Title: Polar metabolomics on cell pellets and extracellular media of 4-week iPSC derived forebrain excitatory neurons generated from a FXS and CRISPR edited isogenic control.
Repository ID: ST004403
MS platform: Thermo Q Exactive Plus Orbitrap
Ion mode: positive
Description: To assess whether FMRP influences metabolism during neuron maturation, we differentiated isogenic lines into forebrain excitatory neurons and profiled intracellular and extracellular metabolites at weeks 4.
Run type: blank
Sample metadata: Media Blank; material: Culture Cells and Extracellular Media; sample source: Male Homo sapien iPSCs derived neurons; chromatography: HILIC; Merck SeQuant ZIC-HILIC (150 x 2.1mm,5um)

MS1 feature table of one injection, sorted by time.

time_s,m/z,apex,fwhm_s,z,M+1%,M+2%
270,290.153,7.6e4,14,-,-,-
270,126.128,7.1e4,54,-,-,-
270,176.082,6.4e4,44,-,-,-
270,324.091,5.3e4,10,-,-,-
270,100.059,5.1e4,37,-,-,-
271,310.128,3.1e5,23,1,17,-
271,139.018,2.1e5,84,-,-,-
271,227.085,1.9e5,20,-,-,-
271,329.142,1.8e5,21,-,-,-
271,90.055,1.6e5,30,-,-,-
271,220.133,1.2e5,99,-,-,-
271,140.126,9.5e4,52,-,-,-
271,372.103,6.4e4,14,-,-,-
271,110.097,5.5e4,43,-,-,-
271,237.164,4.7e4,7,-,-,-
271,234.149,4.0e4,10,-,-,-
272,199.157,1.5e5,11,-,-,-
272,247.091,6.3e4,13,-,-,-
272,137.059,4.3e4,10,-,-,-
275,136.087,8.8e5,51,-,-,-
275,111.056,8.6e5,53,-,-,-
275,115.087,6.6e5,14,-,-,-
275,184.181,2.1e5,60,-,-,-
275,182.165,2.1e5,52,-,-,-
275,250.043,1.5e5,6,-,-,-
275,416.373,1.4e5,139,-,-,-
275,101.116,9.4e4,144,-,-,-
275,218.139,9.0e4,10,-,-,-
275,152.118,5.3e4,40,-,-,-
275,185.129,5.1e4,19,-,-,-
277,259.072,1.0e5,10,-,-,-
277,100.040,9.9e4,30,-,-,-
277,116.127,5.9e4,56,-,-,-
278,258.170,7.6e5,11,-,-,-
278,237.091,7.6e5,17,-,-,-
278,149.059,6.3e5,9,-,-,-
278,267.077,2.4e5,17,-,-,-
278,112.112,1.4e5,11,-,-,-
278,218.103,1.1e5,14,-,-,-
278,236.073,9.9e4,7,-,-,-
278,187.144,8.6e4,23,-,-,-
278,165.102,6.5e4,47,-,-,-
278,152.093,6.1e4,56,-,-,-
280,260.072,2.9e5,10,-,-,-
281,210.197,3.8e5,130,-,-,-
282,146.118,6.8e5,20,-,-,-
282,209.095,5.3e5,10,-,-,-
282,421.137,2.6e5,7,-,-,-
284,86.061,7.0e5,48,-,-,-
284,106.065,3.0e5,6,-,-,-
285,74.061,8.8e5,27,-,-,-
285,397.111,8.6e5,23,-,-,-
285,211.054,5.2e5,18,-,-,-
285,120.057,3.8e5,18,-,-,-
285,107.061,3.3e5,158,-,-,-
287,93.070,7.4e5,13,-,-,-
287,77.039,6.2e5,7,-,-,-
287,105.066,5.6e5,17,-,-,-
287,172.116,4.2e5,43,-,-,-
287,519.216,4.2e5,21,-,-,-
287,146.980,3.0e5,88,-,-,-
287,89.080,2.8e5,185,-,-,-
288,192.102,7.0e5,21,-,-,-
288,132.081,6.0e5,17,-,-,-
288,94.066,2.8e5,10,-,-,-
288,369.112,2.7e5,20,-,-,-
289,144.982,7.8e5,128,-,-,-
289,108.053,6.0e5,13,-,-,-
289,109.076,3.8e5,44,-,-,-
289,79.055,2.7e5,16,-,-,-
291,387.084,7.6e5,11,-,-,-
292,518.213,7.2e5,18,-,-,-
292,409.067,5.1e5,17,-,-,-
294,194.118,4.0e5,31,-,-,-
294,584.172,2.6e5,8,-,-,-
295,106.065,2.9e5,7,-,-,-
295,98.060,2.6e5,185,-,-,-
295,195.123,2.4e5,30,-,-,-
295,114.111,2.3e5,28,-,-,-
295,283.122,2.1e5,28,-,-,-
297,224.112,3.9e5,10,-,-,-
297,149.082,3.4e5,8,-,-,-
298,223.119,7.1e5,45,-,-,-
298,182.081,3.5e5,11,-,-,-
298,166.016,3.2e5,8,-,-,-
298,108.056,2.4e5,26,-,-,-
298,142.086,2.1e5,26,-,-,-
298,82.066,2.0e5,8,-,-,-
298,330.060,2.0e5,11,-,-,-
298,168.138,1.5e5,18,-,-,-
298,143.154,1.3e5,23,-,-,-
299,267.174,5.5e5,23,-,-,-
299,149.023,3.0e5,26,-,-,-
299,105.045,1.6e5,7,-,-,-
299,228.232,1.5e5,17,-,-,-
301,137.082,5.2e5,35,-,-,-
301,260.072,3.2e5,16,-,-,-
301,275.103,2.8e5,13,-,-,-
301,75.056,1.9e5,17,-,-,-
301,251.185,1.5e5,21,-,-,-
301,261.121,1.3e5,16,-,-,-
301,142.123,1.1e5,19,-,-,-
302,90.092,8.5e5,14,-,-,-
302,139.098,6.7e5,16,-,-,-
302,149.082,4.0e5,24,-,-,-
302,194.085,2.9e5,30,-,-,-
302,137.046,1.6e5,10,-,-,-
302,213.123,1.2e5,20,-,-,-
302,134.060,1.1e5,10,-,-,-
302,126.128,7.7e4,10,-,-,-
302,132.066,7.4e4,10,-,-,-
302,96.064,6.4e4,13,-,-,-
302,119.049,6.1e4,13,-,-,-
302,200.093,5.1e4,10,-,-,-
304,148.087,2.9e5,33,-,-,-
304,235.080,2.7e5,20,-,-,-
304,134.071,2.5e5,27,-,-,-
304,84.045,1.9e5,24,-,-,-
304,129.066,1.7e5,24,-,-,-
304,216.232,1.7e5,23,-,-,-
304,455.185,1.6e5,13,-,-,-
304,151.087,1.4e5,17,-,-,-
304,129.139,1.0e5,19,-,-,-
304,275.067,1.0e5,14,-,-,-
304,169.133,1.0e5,17,-,-,-
304,278.248,1.0e5,19,-,-,-
304,119.086,8.9e4,10,-,-,-
304,134.118,8.1e4,13,-,-,-
304,177.077,7.2e4,17,-,-,-
304,433.203,7.1e4,10,-,-,-
304,124.076,6.6e4,7,-,-,-
304,209.069,6.5e4,9,-,-,-
305,152.082,4.2e5,35,-,-,-
305,172.153,3.5e5,28,-,-,-
305,170.081,2.3e5,20,-,-,-
305,131.163,1.9e5,28,-,-,-
305,250.043,1.8e5,7,-,-,-
305,188.093,1.5e5,21,-,-,-
305,98.080,1.5e5,20,-,-,-
305,445.164,1.1e5,11,-,-,-
305,146.154,9.6e4,13,-,-,-
305,172.170,8.2e4,13,-,-,-
305,204.088,6.0e4,9,-,-,-
306,84.081,2.9e5,23,-,-,-
306,88.113,2.5e5,18,-,-,-
306,148.097,2.4e5,28,-,-,-
306,128.954,2.3e5,9,-,-,-
306,139.018,2.2e5,24,-,-,-
306,165.077,1.6e5,21,-,-,-
306,284.197,1.5e5,21,-,-,-
306,416.373,1.4e5,14,-,-,-
306,137.071,1.4e5,20,-,-,-
306,178.109,1.3e5,21,-,-,-
306,111.067,1.0e5,14,-,-,-
306,128.090,7.8e4,14,-,-,-
306,328.296,7.3e4,16,-,-,-
308,99.067,1.7e5,23,-,-,-
308,117.139,1.2e5,13,-,-,-
308,237.196,1.1e5,17,-,-,-
308,118.123,9.7e4,19,-,-,-
308,168.066,8.0e4,14,-,-,-
308,170.129,6.9e4,16,-,-,-
308,156.113,6.2e4,13,-,-,-
308,192.113,6.1e4,9,-,-,-
309,101.071,7.1e5,41,-,-,-
309,158.154,3.2e5,28,-,-,-
309,166.098,2.9e5,21,-,-,-
309,164.067,2.8e5,34,-,-,-
309,150.103,2.5e5,33,-,-,-
309,253.085,2.4e5,17,-,-,-
309,170.093,1.7e5,20,-,-,-
309,181.108,1.7e5,24,-,-,-
309,428.275,1.6e5,21,-,-,-
309,198.124,1.3e5,19,-,-,-
309,130.123,1.2e5,23,-,-,-
309,124.059,1.1e5,20,-,-,-
309,140.126,1.1e5,19,-,-,-
309,162.103,1.0e5,20,-,-,-
309,363.126,9.6e4,6,-,-,-
309,141.085,9.6e4,11,-,-,-
309,108.081,9.2e4,16,-,-,-
309,127.062,8.9e4,13,-,-,-
309,137.065,8.6e4,16,-,-,-
309,280.169,7.0e4,7,-,-,-
309,194.104,6.2e4,13,-,-,-
311,74.061,8.3e5,14,-,-,-
311,138.066,3.7e5,31,-,-,-
311,128.082,3.0e5,27,-,-,-
311,130.086,2.3e5,26,-,-,-
311,217.155,2.0e5,10,-,-,-
311,126.103,2.0e5,21,-,-,-
311,177.114,1.8e5,17,-,-,-
311,96.056,1.5e5,19,-,-,-
311,89.108,1.4e5,19,-,-,-
311,189.113,1.3e5,20,-,-,-
311,260.124,1.3e5,13,-,-,-
311,156.138,1.2e5,17,-,-,-
311,368.425,1.1e5,23,-,-,-
311,72.045,8.6e4,20,-,-,-
311,213.160,7.9e4,14,-,-,-
311,167.154,7.8e4,13,-,-,-
311,214.108,6.3e4,11,-,-,-
312,176.066,6.8e5,10,-,-,-
312,113.071,6.6e5,17,-,-,-
312,96.081,5.1e5,177,-,-,-
312,107.967,1.8e5,9,-,-,-
312,164.082,1.7e5,23,-,-,-
312,329.142,1.4e5,7,-,-,-
312,165.114,1.2e5,23,-,-,-
312,388.341,9.1e4,13,-,-,-
312,286.310,8.6e4,14,-,-,-
312,127.050,7.7e4,14,-,-,-
312,156.102,7.7e4,17,-,-,-
312,137.107,6.9e4,14,-,-,-
312,302.196,6.0e4,10,-,-,-
314,98.097,4.6e5,44,-,-,-
314,470.143,4.3e5,14,-,-,-
314,159.113,3.5e5,30,-,-,-
314,139.087,2.1e5,27,-,-,-
314,319.054,1.7e5,4,-,-,-
314,210.079,1.6e5,10,-,-,-
314,110.060,1.6e5,24,-,-,-
314,228.098,1.2e5,10,-,-,-
314,348.174,1.1e5,9,-,-,-
314,117.066,1.1e5,24,-,-,-
314,209.092,1.1e5,6,-,-,-
314,157.080,1.0e5,14,-,-,-
314,158.081,1.0e5,16,-,-,-
314,400.244,9.8e4,19,-,-,-
314,198.113,9.5e4,20,-,-,-
314,383.217,8.3e4,13,-,-,-
315,353.210,6.9e5,14,1,20,-
315,203.082,5.3e5,13,-,-,-
315,174.128,2.0e5,28,-,-,-
315,370.233,1.9e5,10,-,-,-
315,326.192,1.8e5,9,-,-,-
315,175.087,1.8e5,11,-,-,-
315,236.124,1.6e5,11,-,-,-
315,141.077,1.3e5,21,-,-,-
315,266.111,1.3e5,7,-,-,-
315,191.093,1.3e5,17,-,-,-
315,170.118,1.1e5,16,-,-,-
315,228.123,8.9e4,14,-,-,-
315,197.103,8.8e4,14,-,-,-
315,196.108,8.2e4,14,-,-,-
315,169.108,8.2e4,19,-,-,-
315,126.077,8.0e4,19,-,-,-
315,514.312,7.0e4,9,-,-,-
316,302.114,7.8e5,9,-,-,-
316,235.075,7.5e5,17,-,-,-
316,132.109,7.1e5,9,-,-,-
316,298.154,3.2e5,6,-,-,-
316,146.081,2.5e5,24,-,-,-
316,169.080,1.9e5,10,-,-,-
316,132.090,1.8e5,13,-,-,-
316,96.045,1.6e5,23,-,-,-
316,155.093,1.5e5,21,-,-,-
316,123.092,1.4e5,24,-,-,-
316,115.050,1.2e5,17,-,-,-
316,159.149,1.2e5,20,-,-,-
316,270.218,1.0e5,11,-,-,-
318,158.097,3.6e5,40,-,-,-
318,472.176,3.4e5,4,-,-,-
318,327.206,2.8e5,7,-,-,-
318,132.053,2.3e5,11,-,-,-
318,132.152,2.0e5,13,-,-,-
318,105.045,1.9e5,16,-,-,-
318,182.092,1.4e5,20,-,-,-
318,112.112,1.1e5,23,-,-,-
318,158.093,9.6e4,9,-,-,-
318,170.096,8.5e4,11,-,-,-
319,531.124,5.3e5,6,-,-,-
319,739.282,5.2e5,10,-,-,-
319,710.274,3.2e5,6,-,-,-
319,459.190,2.6e5,6,-,-,-
319,186.113,1.4e5,21,-,-,-
319,126.055,1.4e5,23,-,-,-
319,173.082,1.1e5,20,-,-,-
319,125.084,7.8e4,11,-,-,-
321,515.161,6.7e5,11,-,-,-
321,501.182,4.0e5,10,-,-,-
321,116.144,1.8e5,24,-,-,-
321,678.290,1.8e5,10,-,-,-
322,404.185,4.3e5,7,-,-,-
322,143.082,2.9e5,35,-,-,-
322,141.066,2.6e5,28,-,-,-
324,184.181,3.2e5,10,-,-,-
325,141.139,3.7e5,81,-,-,-
325,174.149,3.4e5,10,-,-,-
325,204.123,3.1e5,7,-,-,-
326,79.477,3.2e5,8,-,-,-
328,607.238,5.0e5,13,-,-,-
329,242.098,7.1e5,20,-,-,-
331,74.060,4.0e5,15,-,-,-
332,79.042,8.4e5,17,-,-,-
332,119.300,6.0e5,17,-,-,-
332,79.478,5.1e5,13,-,-,-
335,195.080,6.6e5,14,-,-,-
335,86.088,6.3e5,15,-,-,-
336,221.095,8.4e5,20,-,-,-
336,92.111,6.0e5,32,-,-,-
336,82.066,4.4e5,25,-,-,-
339,157.134,4.8e5,8,-,-,-
339,128.107,4.0e5,18,-,-,-
342,238.989,6.5e5,7,-,-,-
342,200.165,5.9e5,8,-,-,-
343,205.085,7.3e5,10,-,-,-
343,143.082,5.5e5,51,-,-,-
343,518.238,4.5e5,10,-,-,-
343,607.238,2.7e5,6,-,-,-
345,189.067,6.1e5,11,-,-,-
345,353.210,5.7e5,20,-,-,-
345,678.290,5.3e5,14,-,-,-
345,86.103,5.0e5,7,-,-,-
345,210.196,3.8e5,36,-,-,-
345,160.076,3.2e5,11,-,-,-
345,134.031,2.8e5,7,-,-,-
345,85.029,2.5e5,8,-,-,-
345,106.087,2.0e5,46,-,-,-
346,206.094,7.1e5,14,-,-,-
346,87.103,3.2e5,6,-,-,-
346,109.064,2.3e5,8,-,-,-
347,158.118,7.3e5,33,-,-,-
347,148.097,3.6e5,40,-,-,-
347,164.092,3.5e5,11,-,-,-
347,91.055,3.5e5,17,-,-,-
347,531.123,3.1e5,7,-,-,-
347,235.075,3.0e5,7,-,-,-
347,327.206,2.0e5,7,-,-,-
349,244.129,8.6e5,14,-,-,-
349,188.080,8.0e5,11,-,-,-
349,115.087,7.4e5,18,-,-,-
349,130.065,7.3e5,16,-,-,-
349,138.049,5.8e5,11,-,-,-
349,759.266,5.2e5,8,-,-,-
349,143.073,5.1e5,11,-,-,-
349,137.082,3.9e5,47,-,-,-
349,155.118,3.9e5,11,-,-,-
349,100.076,3.7e5,48,-,-,-
349,141.139,3.6e5,48,-,-,-
349,188.059,3.5e5,11,-,-,-
349,166.107,3.4e5,14,-,-,-
349,246.123,3.2e5,11,-,-,-
349,231.113,2.9e5,6,-,-,-
349,115.054,2.8e5,8,-,-,-
349,188.054,2.7e5,11,-,-,-
349,175.098,2.6e5,7,-,-,-
349,720.294,2.5e5,8,-,-,-
349,188.085,1.8e5,9,-,-,-
349,126.092,1.6e5,10,-,-,-
349,342.169,1.4e5,11,-,-,-
350,147.063,6.8e5,13,-,-,-
350,521.170,6.2e5,10,1,30,-
350,145.097,5.8e5,89,-,-,-
350,426.205,4.6e5,11,-,-,-
350,169.076,4.1e5,21,-,-,-
350,126.066,4.0e5,53,-,-,-
350,117.057,3.5e5,13,-,-,-
350,409.187,3.5e5,11,-,-,-
350,710.273,3.4e5,8,-,-,-
350,354.079,3.0e5,13,-,-,-
350,145.084,2.9e5,10,-,-,-
350,465.164,2.8e5,7,-,-,-
350,187.126,2.7e5,48,-,-,-
350,190.074,2.6e5,7,-,-,-
350,202.180,2.4e5,43,-,-,-
350,166.053,2.0e5,7,-,-,-
350,465.178,1.6e5,9,-,-,-
352,74.061,7.6e5,11,-,-,-
352,183.092,4.6e5,20,-,-,-
352,149.082,3.3e5,38,-,-,-
352,151.098,2.9e5,37,-,-,-
352,89.080,2.4e5,29,-,-,-
352,114.055,2.2e5,6,-,-,-
352,298.154,2.0e5,17,-,-,-
352,84.045,2.0e5,43,-,-,-
352,153.102,2.0e5,34,-,-,-
352,182.165,1.6e5,36,-,-,-
352,153.077,1.6e5,34,-,-,-
352,157.076,1.2e5,10,-,-,-
352,149.060,1.2e5,27,-,-,-
352,431.169,1.2e5,9,-,-,-
352,159.149,1.1e5,31,-,-,-
352,263.132,1.1e5,6,-,-,-
352,153.066,1.0e5,11,-,-,-
353,227.079,6.7e5,10,1,13,-
353,472.176,4.5e5,14,-,-,-
353,194.085,2.7e5,23,-,-,-
353,243.053,2.7e5,10,-,-,-
353,121.040,2.6e5,11,-,-,-
353,102.067,1.8e5,43,-,-,-
353,108.056,1.7e5,29,-,-,-
353,72.045,1.4e5,29,-,-,-
353,173.071,1.3e5,10,-,-,-
353,163.075,1.3e5,29,-,-,-
353,416.184,1.2e5,9,-,-,-
353,96.056,1.0e5,27,-,-,-
353,180.077,8.4e4,17,-,-,-
355,543.151,2.5e5,9,-,-,-
355,199.087,2.3e5,19,-,-,-
